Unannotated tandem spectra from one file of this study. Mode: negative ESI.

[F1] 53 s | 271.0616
271.062 999
139.019 579

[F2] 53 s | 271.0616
271.062 999
139.019 566

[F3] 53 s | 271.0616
271.061 999
139.019 581

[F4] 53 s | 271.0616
271.062 999
202.079 57
139.020 514

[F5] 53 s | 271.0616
271.062 999
202.079 67
139.020 591

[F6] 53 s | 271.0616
271.062 999
202.079 71
139.019 577

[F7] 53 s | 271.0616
271.062 999
202.079 86
139.019 587

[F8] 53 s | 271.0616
271.062 999
139.019 595

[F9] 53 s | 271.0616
271.062 999
139.019 629

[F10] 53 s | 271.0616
271.062 999
139.019 586

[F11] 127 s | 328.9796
328.980 999
249.023 228

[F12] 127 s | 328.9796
328.980 999
249.023 234

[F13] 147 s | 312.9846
312.985 999

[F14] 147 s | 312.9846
312.985 999
249.023 152

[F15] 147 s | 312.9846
312.985 999
249.023 162

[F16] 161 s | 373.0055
373.006 999
354.995 182
328.998 124
327.000 125
251.002 122
202.079 57

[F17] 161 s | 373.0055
373.006 999
354.995 185
327.000 122
251.002 89
248.015 93

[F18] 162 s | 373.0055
373.006 999
354.995 174
327.001 120
251.002 81
248.015 102

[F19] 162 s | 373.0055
373.005 999
354.995 199
327.000 134
251.002 977
171.984 265

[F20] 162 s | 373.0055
373.006 983
251.002 999

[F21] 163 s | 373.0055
373.005 999
354.995 212
251.002 835
248.015 427
171.984 246

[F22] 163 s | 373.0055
373.005 999

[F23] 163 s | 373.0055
373.006 999
354.995 191
328.997 119
327.000 131
251.002 70
248.015 134
202.079 76

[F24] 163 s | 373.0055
373.006 999
354.995 182
327.001 124
251.002 85
248.015 93

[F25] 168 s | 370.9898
370.990 131
327.000 999
251.002 112
248.015 112

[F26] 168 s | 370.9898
370.990 126
327.000 999
251.002 103
248.015 106

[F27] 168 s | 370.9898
327.000 999
251.002 652
248.015 262
171.984 244

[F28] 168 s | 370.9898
327.001 999
251.002 643

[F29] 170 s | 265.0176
265.018 999
202.079 53

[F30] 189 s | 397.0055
397.006 999
251.002 240
248.015 312
202.079 73

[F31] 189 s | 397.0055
397.006 760
251.002 999
248.015 544
171.984 364

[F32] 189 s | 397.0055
397.006 723
251.002 999
248.015 111
202.079 158
171.984 320

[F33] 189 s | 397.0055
397.006 999
251.002 352
248.015 54
171.984 68

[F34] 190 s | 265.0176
265.018 999
124.017 223

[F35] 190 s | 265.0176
265.018 999
171.984 194

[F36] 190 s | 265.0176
265.018 999
202.079 71

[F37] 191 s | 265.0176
265.018 999

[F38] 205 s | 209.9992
209.999 208
203.082 159
202.079 999
196.976 113
188.986 67
180.981 46
172.991 125
163.986 121
145.963 198
126.965 54
120.032 76
115.004 113
96.960 139
88.988 41

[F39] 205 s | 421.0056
421.006 999

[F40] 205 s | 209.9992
209.999 999
202.079 65
171.984 27
124.017 44

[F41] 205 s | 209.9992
209.999 999
202.079 96
171.983 218
124.017 158
123.009 69
108.022 128
79.957 75

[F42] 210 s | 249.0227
249.023 999
108.022 63

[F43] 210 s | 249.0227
249.023 999
108.022 581

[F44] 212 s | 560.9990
560.999 999
481.042 387

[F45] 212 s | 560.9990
560.999 999
481.042 370

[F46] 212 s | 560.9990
560.999 999
481.042 371

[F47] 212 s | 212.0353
212.036 999
202.079 67

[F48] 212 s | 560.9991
561.000 999
481.042 113

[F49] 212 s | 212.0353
212.035 999
202.079 38

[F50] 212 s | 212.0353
212.035 999
202.079 37

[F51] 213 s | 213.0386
213.039 999
202.079 52

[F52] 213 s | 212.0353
212.035 999
202.079 44

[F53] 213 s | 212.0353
212.035 999
202.079 37

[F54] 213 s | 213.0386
213.039 140
212.035 999

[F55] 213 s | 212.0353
212.035 999
202.079 44

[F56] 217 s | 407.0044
407.004 67
405.011 999

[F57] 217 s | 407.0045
407.009 999
202.079 34

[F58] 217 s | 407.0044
407.009 999
203.083 8
202.079 46

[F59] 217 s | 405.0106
405.011 999
202.079 51

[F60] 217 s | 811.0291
811.030 32
406.014 45
405.011 999
202.079 17

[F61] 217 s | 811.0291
406.014 44
405.011 999
341.049 19
251.002 115
248.015 16
202.079 20
171.984 109
108.022 40

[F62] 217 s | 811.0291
811.029 32
406.014 42
405.011 999
202.079 15

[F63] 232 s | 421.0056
421.006 999
341.049 66

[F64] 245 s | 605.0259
605.025 907
587.015 733
559.020 480
479.026 688
80.965 348
79.957 999

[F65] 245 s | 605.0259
605.026 544
587.014 495
561.019 719
559.020 333
479.027 568
202.079 244
80.965 294
79.957 999

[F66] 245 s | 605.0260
605.026 999

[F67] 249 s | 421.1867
421.186 728
202.079 999

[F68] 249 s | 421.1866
421.186 917
202.079 999

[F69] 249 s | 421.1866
202.079 999

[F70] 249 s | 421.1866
421.187 999

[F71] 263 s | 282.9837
282.984 999
202.079 48
124.017 32

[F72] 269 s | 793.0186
793.019 187
398.004 23
397.004 252
396.005 999

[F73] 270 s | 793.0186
793.019 999
714.065 31
713.062 250
202.079 29
88.114 51

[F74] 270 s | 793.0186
793.018 999
714.064 31
713.061 247
88.114 52

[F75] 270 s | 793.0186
793.019 999
713.062 229

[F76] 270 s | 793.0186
793.019 999
713.062 389
479.027 83
251.002 163
202.079 65
171.984 156
108.022 62

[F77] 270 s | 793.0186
793.019 999
713.062 419
479.026 95
251.002 134
248.015 90
171.984 164
108.022 67

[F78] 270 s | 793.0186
793.019 999
713.061 357

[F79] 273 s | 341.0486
341.048 999
108.022 498

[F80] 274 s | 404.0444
202.079 160
61.988 999

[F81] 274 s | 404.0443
61.988 999

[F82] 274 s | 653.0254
653.025 999
481.042 101
479.027 287
415.065 42
202.079 75
171.984 36
80.965 154
79.957 505

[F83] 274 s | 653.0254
653.025 999
79.957 397

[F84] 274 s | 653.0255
653.026 999
481.042 69
480.034 23
479.026 73
202.079 32
80.965 44
79.957 144

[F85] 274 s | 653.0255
653.026 999
481.042 73
480.034 22
479.027 76
80.965 48
79.957 148

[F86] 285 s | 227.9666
227.967 878
78.919 999

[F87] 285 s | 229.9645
229.964 848
80.917 999

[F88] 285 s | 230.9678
230.968 817
202.079 88
186.978 59
80.917 999

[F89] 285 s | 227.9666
227.966 906
78.919 999

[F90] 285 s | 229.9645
229.964 873
80.917 999

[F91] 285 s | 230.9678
230.968 848
202.079 77
186.978 61
80.917 999
